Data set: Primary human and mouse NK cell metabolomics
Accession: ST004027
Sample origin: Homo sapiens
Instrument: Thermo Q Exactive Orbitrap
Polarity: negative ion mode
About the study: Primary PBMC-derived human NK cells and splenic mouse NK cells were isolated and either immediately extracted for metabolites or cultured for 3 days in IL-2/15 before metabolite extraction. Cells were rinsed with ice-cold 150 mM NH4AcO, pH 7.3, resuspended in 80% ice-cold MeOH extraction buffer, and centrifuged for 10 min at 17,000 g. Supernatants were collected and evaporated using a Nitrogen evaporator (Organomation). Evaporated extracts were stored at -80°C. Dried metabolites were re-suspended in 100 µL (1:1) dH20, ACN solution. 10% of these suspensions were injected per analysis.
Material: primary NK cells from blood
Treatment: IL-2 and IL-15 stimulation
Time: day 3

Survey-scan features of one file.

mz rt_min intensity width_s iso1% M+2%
286.889 13.19 5.8e3 28 - -
260.891 13.24 6.2e3 51 - -
134.893 13.30 8.8e4 59 - -
166.045 13.30 1.3e4 62 - -
136.890 13.35 2.7e4 56 - -
135.893 13.35 1.0e4 59 - -
202.071 13.35 6.5e3 82 - -
330.007 13.41 2.3e4 137 - -
94.976 13.41 8.4e3 137 - -
148.050 13.41 7.7e3 69 - -
100.002 13.41 6.7e3 59 - -
181.060 13.41 6.1e3 49 - -
258.902 13.41 5.9e3 52 - -
290.015 13.47 1.5e4 134 - -
505.986 13.47 1.3e4 82 - -
178.053 13.47 6.5e3 35 - -
136.941 13.53 4.3e4 115 - -
238.947 13.53 2.6e4 134 - -
232.935 13.53 2.0e4 147 - -
395.979 13.53 1.2e4 127 - -
196.927 13.53 9.2e3 110 - -
258.890 13.53 9.1e3 120 - -
250.035 13.53 7.1e3 120 - -
273.036 13.59 8.2e3 113 - -
224.043 13.59 8.0e3 120 - -
110.034 13.59 6.8e3 28 - -
206.045 13.65 6.4e4 157 - -
268.070 13.65 1.8e4 134 - -
307.994 13.65 1.3e4 134 - -
347.986 13.65 8.4e3 117 - -
262.143 13.65 6.1e3 62 - -
224.081 13.65 5.9e3 21 - -
314.885 13.71 2.9e4 131 - -
188.953 13.71 1.5e4 130 - -
75.993 13.71 1.3e4 157 - -
158.974 13.71 1.2e4 131 - -
234.931 13.71 9.9e3 134 - -
166.064 13.71 7.4e3 103 - -
95.023 13.71 5.8e3 49 - -
256.889 13.76 1.3e4 117 - -
150.936 13.76 1.0e4 123 - -
260.128 13.76 6.4e3 21 - -
215.046 13.82 3.0e4 154 - -
186.932 13.82 1.1e4 134 - -
209.089 13.82 7.3e3 86 - -
255.917 13.82 6.0e3 55 - -
238.890 13.88 6.9e4 21 - -
172.975 13.88 2.5e4 137 - -
260.872 13.88 2.3e4 21 - -
260.928 13.88 1.3e4 134 - -
158.924 13.88 1.1e4 14 - -
83.993 13.88 8.4e3 124 - -
253.085 13.88 6.5e3 114 - -
292.190 13.88 6.5e3 21 - -
392.861 13.88 6.1e3 17 - -
156.941 13.94 1.1e5 157 - -
305.993 13.94 1.3e4 130 - -
233.923 13.94 7.6e3 31 - -
250.946 13.99 5.6e4 141 - -
328.923 13.99 4.7e4 144 19 -
184.936 13.99 2.7e4 144 - -
166.060 13.99 1.6e4 164 - -
371.964 13.99 1.2e4 131 - -
136.050 13.99 9.4e3 69 - -
152.982 13.99 7.7e3 65 - -
190.917 13.99 7.4e3 107 - -
280.904 14.05 3.5e4 137 - -
214.932 14.05 1.6e4 130 - -
142.961 14.05 1.4e4 150 - -
141.965 14.05 1.3e4 144 - -
116.078 14.05 6.7e3 41 - -
103.002 14.05 5.5e3 31 - -
132.983 14.11 3.3e4 137 - -
272.017 14.11 2.5e4 154 - -
158.933 14.11 1.7e4 150 - -
100.971 14.11 1.3e4 147 - -
194.897 14.11 9.5e3 48 - -
174.973 14.11 9.2e3 117 - -
240.021 14.11 8.7e3 117 - -
168.959 14.11 7.7e3 86 - -
192.101 14.11 7.4e3 79 - -
116.949 14.11 7.0e3 97 - -
360.886 14.16 1.1e4 137 - -
157.960 14.16 6.4e3 27 - -
238.869 14.22 4.9e4 123 - -
237.870 14.22 4.6e4 117 - -
234.871 14.22 4.2e4 123 - -
139.936 14.22 1.2e4 147 - -
264.036 14.22 9.1e3 117 - -
355.096 14.22 8.2e3 113 - -
100.002 14.22 7.9e3 44 - -
256.914 14.22 7.6e3 51 - -
264.926 14.22 6.8e3 107 - -
177.090 14.22 6.4e3 31 - -
122.031 14.22 6.1e3 110 - -
176.940 14.28 4.7e4 147 - -
138.940 14.28 2.1e4 180 - -
194.912 14.28 9.9e3 130 - -
141.054 14.28 8.1e3 120 - -
90.932 14.28 8.0e3 96 - -
194.081 14.28 8.0e3 71 - -
92.020 14.28 7.3e3 127 - -
221.117 14.28 6.9e3 37 - -
90.970 14.33 1.4e5 390 - -
154.958 14.33 6.7e4 157 - -
240.869 14.33 6.6e4 123 - -
239.870 14.33 2.7e4 120 - -
114.950 14.33 1.7e4 207 - -
327.983 14.33 7.6e3 44 - -
111.936 14.33 6.4e3 69 - -
254.918 14.39 5.8e4 134 - -
172.969 14.39 3.7e4 154 - -
194.951 14.39 3.1e4 137 - -
242.871 14.39 2.7e4 123 - -
236.869 14.39 2.6e4 123 - -
290.028 14.39 2.0e4 147 - -
336.866 14.39 1.8e4 127 - -
280.872 14.39 1.3e4 140 - -
194.914 14.39 1.3e4 157 - -
344.851 14.39 9.7e3 48 - -
372.874 14.39 7.6e3 93 - -
240.887 14.39 7.0e3 76 - -
199.132 14.39 6.8e3 24 - -
239.948 14.39 6.5e3 103 - -
140.964 14.44 9.2e4 164 - -
192.910 14.44 8.2e4 180 - -
346.875 14.44 2.0e4 130 - -
304.919 14.44 1.9e4 127 - -
294.910 14.44 1.2e4 120 - -
156.907 14.44 7.9e3 117 - -
180.956 14.50 1.5e5 150 12 15
138.909 14.50 2.4e4 116 - -
216.933 14.50 1.8e4 150 - -
354.877 14.50 1.4e4 117 - -
411.956 14.50 9.8e3 124 - -
224.946 14.50 9.6e3 124 - -
156.919 14.50 9.3e3 86 - -
393.954 14.50 8.4e3 79 - -
189.957 14.56 4.8e4 147 - -
178.901 14.56 3.6e4 170 - -
120.995 14.56 2.6e4 157 - -
376.859 14.56 2.1e4 117 - -
231.914 14.56 2.0e4 147 - -
276.900 14.56 1.9e4 127 - -
205.935 14.56 1.5e4 134 - -
316.890 14.56 1.5e4 93 - -
196.934 14.56 1.1e4 124 - -
342.871 14.56 1.1e4 68 - -
346.843 14.56 8.3e3 120 - -
290.901 14.56 8.3e3 30 - -
149.059 14.56 7.5e3 130 - -
222.913 14.61 1.2e5 150 - -
271.907 14.61 2.6e4 143 - -
229.949 14.61 2.1e4 91 - -
244.873 14.61 2.0e4 71 - -
321.010 14.61 2.0e4 113 - -
234.943 14.61 1.6e4 92 - -
412.847 14.61 1.2e4 117 - -
178.932 14.61 1.1e4 133 - -
501.942 14.61 8.7e3 21 - -
184.107 14.61 7.5e3 131 - -
410.822 14.61 7.3e3 31 - -
246.928 14.67 1.8e5 157 12 13
262.906 14.67 8.5e4 112 - -
134.893 14.67 8.2e4 64 - -
312.010 14.67 7.6e4 160 - -
224.914 14.67 4.8e4 173 - -
264.907 14.67 3.1e4 77 - -
136.890 14.67 2.6e4 63 - -
116.931 14.67 1.7e4 115 - -
382.864 14.67 1.5e4 31 - -
300.892 14.67 1.4e4 30 - -
284.866 14.67 1.2e4 40 - -
282.904 14.67 1.1e4 124 - -
164.894 14.67 1.1e4 122 - -
306.896 14.67 9.4e3 37 - -
238.928 14.67 7.8e3 37 - -
312.900 14.73 9.8e4 80 18 -
328.877 14.73 8.0e4 74 - -
377.981 14.73 6.4e4 87 - -
295.921 14.73 4.7e4 67 - -
176.894 14.73 3.6e4 177 - -
224.905 14.73 2.3e4 70 - -
337.877 14.73 2.2e4 63 - -
146.964 14.73 2.2e4 63 - -
198.935 14.73 1.7e4 160 - -
293.897 14.73 1.4e4 20 - -
361.002 14.73 1.3e4 17 - -
436.829 14.73 1.2e4 34 - -
448.835 14.73 1.1e4 24 - -
230.985 14.73 9.2e3 144 - -
394.848 14.78 7.2e4 50 - -
352.892 14.78 6.7e4 53 20 17
196.902 14.78 6.5e4 177 - -
434.840 14.78 5.9e4 47 - -
417.973 14.78 5.3e4 50 - -
378.871 14.78 4.8e4 50 20 -
304.899 14.78 3.7e4 57 - -
361.893 14.78 3.1e4 47 - -
156.893 14.78 2.0e4 91 - -
288.885 14.78 2.0e4 54 - -
377.870 14.78 1.8e4 47 - -
311.167 14.78 1.8e4 249 - -
330.868 14.78 1.2e4 27 - -
194.895 14.78 1.2e4 126 - -
264.898 14.78 1.2e4 40 - -
144.109 14.78 1.1e4 236 - -
483.944 14.84 4.1e4 47 - -
370.870 14.84 3.3e4 43 - -
484.834 14.84 3.3e4 40 - -
436.843 14.84 3.1e4 43 - -
162.892 14.84 2.9e4 136 - -
540.803 14.84 1.9e4 40 - -
353.874 14.84 1.8e4 36 - -
333.878 14.84 1.6e4 37 - -
116.922 14.84 1.6e4 33 - -
426.858 14.84 1.3e4 47 - -
498.816 14.84 1.2e4 30 - -
542.795 14.84 1.2e4 13 - -
386.860 14.84 1.1e4 30 - -
94.982 14.84 9.2e3 23 - -
418.864 14.89 9.0e4 47 23 -
291.894 14.89 6.2e4 43 - -
118.925 14.89 6.0e4 177 - -
456.832 14.89 5.3e4 43 - -
500.812 14.89 4.6e4 40 - -
458.856 14.89 3.8e4 43 - -
523.936 14.89 3.2e4 43 - -
196.908 14.89 2.0e4 129 - -
118.931 14.89 2.0e4 112 - -
434.853 14.89 1.7e4 33 - -
471.830 14.89 1.5e4 26 - -
280.941 14.89 1.3e4 30 - -
401.885 14.89 1.3e4 37 - -
370.859 14.89 1.2e4 74 - -
365.882 14.89 1.1e4 16 - -
366.885 14.89 9.6e3 20 - -
321.900 14.89 8.8e3 34 - -
344.875 14.95 7.2e4 37 - -
524.828 14.95 5.8e4 40 - -
565.801 14.95 1.6e4 30 - -
365.866 14.95 1.3e4 30 - -
406.856 14.95 1.3e4 30 - -
618.784 14.95 1.1e4 20 - -
523.817 15.00 4.6e4 36 - -
311.890 15.00 4.3e4 37 - -
924.668 15.00 2.5e4 33 - -
564.787 15.00 2.5e4 33 - -
396.859 15.00 2.5e4 33 - -
668.761 15.00 2.1e4 33 - -
390.369 15.00 1.8e4 30 - -
332.899 15.00 1.7e4 47 - -
116.930 15.00 1.7e4 81 - -
359.869 15.00 1.6e4 40 - -
410.864 15.00 1.5e4 26 - -
166.045 15.00 1.3e4 105 - -
584.784 15.00 1.3e4 33 - -
585.782 15.00 1.3e4 23 - -
467.856 15.00 1.2e4 40 - -
158.891 15.00 1.2e4 125 - -
356.883 15.06 9.3e4 40 24 -
99.924 15.06 6.9e4 184 - -
303.901 15.06 5.4e4 43 29 -
118.007 15.06 2.6e4 136 - -
159.892 15.06 2.0e4 81 - -
357.882 15.06 1.8e4 30 - -
512.819 15.06 1.7e4 30 - -
390.869 15.06 1.7e4 30 - -
331.892 15.06 1.6e4 33 - -
418.849 15.06 1.5e4 30 - -
492.824 15.06 1.5e4 27 - -
346.912 15.06 1.4e4 33 - -
604.780 15.06 1.3e4 30 - -
210.079 15.06 1.3e4 37 - -
109.984 15.06 1.1e4 16 - -
355.870 15.11 4.0e4 33 - -
522.803 15.11 3.6e4 37 - -
606.775 15.11 3.4e4 33 - -
562.795 15.11 3.3e4 37 - -
478.855 15.11 2.8e4 37 - -
682.764 15.11 2.5e4 30 - -
670.752 15.11 2.4e4 33 - -
695.871 15.11 2.3e4 33 - -
567.798 15.11 2.1e4 30 - -
323.881 15.11 1.7e4 33 - -
496.333 15.11 1.6e4 36 - -
250.919 15.11 1.6e4 36 - -
385.862 15.11 1.3e4 40 - -
376.879 15.11 1.3e4 26 - -
392.852 15.11 1.2e4 30 - -
114.932 15.17 1.2e5 180 - -
462.847 15.17 6.0e4 36 21 -
589.908 15.17 3.7e4 43 - -
628.766 15.17 3.2e4 37 - -
630.793 15.17 3.2e4 33 - -
629.900 15.17 2.9e4 40 - -
283.905 15.17 2.6e4 40 - -
410.366 15.17 2.1e4 37 - -
137.034 15.17 2.0e4 326 - -
736.755 15.17 2.0e4 30 - -
569.311 15.17 1.9e4 27 - -
577.794 15.17 1.8e4 23 - -
160.891 15.17 1.8e4 129 - -
516.329 15.17 1.7e4 27 - -
988.642 15.17 1.6e4 27 - -
274.879 15.17 1.6e4 170 - -
818.703 15.17 1.5e4 30 - -
858.699 15.17 1.5e4 27 - -
463.347 15.17 1.4e4 23 94 -
651.769 15.17 1.3e4 20 - -
540.818 15.17 1.3e4 30 - -
602.297 15.17 1.3e4 23 - -
426.836 15.17 1.0e4 30 - -
409.865 15.22 9.3e4 36 - -
416.839 15.22 9.0e4 43 - -
336.887 15.22 8.3e4 40 21 -
389.868 15.22 7.8e4 37 - -
364.871 15.22 6.7e4 40 - -
397.857 15.22 6.2e4 47 - -
417.853 15.22 6.0e4 37 - -
408.852 15.22 4.6e4 36 - -
442.850 15.22 4.0e4 36 - -
503.820 15.22 3.5e4 33 - -
590.798 15.22 3.5e4 37 - -
143.914 15.22 3.2e4 180 - -
470.834 15.22 2.7e4 33 - -
946.658 15.22 2.4e4 27 - -
545.805 15.22 1.4e4 30 - -
568.810 15.28 6.7e4 33 - -
495.832 15.28 6.5e4 33 - -
548.813 15.28 6.4e4 33 - -
515.828 15.28 6.4e4 36 34 -
601.796 15.28 5.6e4 33 31 -
621.792 15.28 5.1e4 30 - -
556.802 15.28 5.0e4 33 - -
450.839 15.28 4.9e4 33 - -
375.867 15.28 4.0e4 33 - -
384.874 15.28 3.9e4 37 - -
609.784 15.28 3.9e4 33 - -
576.799 15.28 3.9e4 36 - -
640.775 15.28 3.5e4 23 - -
840.694 15.28 3.5e4 37 - -
376.863 15.28 2.6e4 33 - -
673.762 15.28 2.5e4 30 - -
587.793 15.28 2.4e4 36 - -
588.790 15.28 2.0e4 27 - -
734.731 15.28 1.9e4 30 - -
116.933 15.28 1.4e4 136 - -
166.955 15.34 2.3e5 10 - -
654.778 15.34 5.6e4 30 - -
852.708 15.34 5.0e4 10 - -
894.694 15.34 4.7e4 10 - -
760.744 15.34 4.5e4 17 - -
746.742 15.34 4.3e4 10 - -
674.774 15.34 3.9e4 30 - -
707.759 15.34 3.8e4 20 - -
866.706 15.34 3.8e4 13 - -
735.745 15.34 3.1e4 30 - -
886.699 15.34 2.8e4 27 - -
727.756 15.34 2.7e4 23 - -
116.958 15.34 2.5e4 87 - -
788.728 15.34 2.1e4 23 - -
101.979 15.34 2.1e4 36 - -
555.803 15.34 1.7e4 33 - -
726.743 15.34 1.7e4 17 - -
873.371 15.39 1.8e5 13 - -
895.697 15.39 6.4e4 27 - -
873.705 15.39 6.0e4 31 - -
898.200 15.39 5.9e4 27 - -
696.764 15.39 5.0e4 27 - -
633.791 15.39 4.5e4 10 - -
950.679 15.45 1.3e5 31 - -
878.203 15.45 9.1e4 27 - -
732.087 15.45 8.6e4 27 - -
719.258 15.45 6.6e4 31 - -
931.184 15.45 6.2e4 27 170 -
767.746 15.45 4.4e4 27 - -
270.977 15.51 2.2e5 17 - -
122.961 15.51 2.2e5 24 - -
302.918 15.51 2.1e5 17 - -
526.825 15.51 2.0e5 31 - -
162.949 15.51 1.7e5 20 - -
294.888 15.51 1.7e5 24 - -
124.000 15.51 1.6e5 20 - -
205.005 15.51 1.5e5 20 - -
188.926 15.51 1.5e5 20 - -
220.951 15.51 1.4e5 17 - -
560.312 15.51 1.1e5 27 45 -
480.850 15.51 1.1e5 20 - -
666.276 15.51 1.1e5 23 58 -
196.954 15.51 9.9e4 17 - -
661.785 15.51 9.6e4 17 - -
580.308 15.51 9.3e4 27 75 -
185.974 15.51 9.2e4 20 - -
90.990 15.51 8.9e4 17 - -
163.992 15.51 8.5e4 20 - -
83.724 15.51 8.2e4 17 - -
739.254 15.51 7.2e4 27 59 -
165.013 15.51 7.0e4 20 - -
690.271 15.51 6.5e4 23 - -
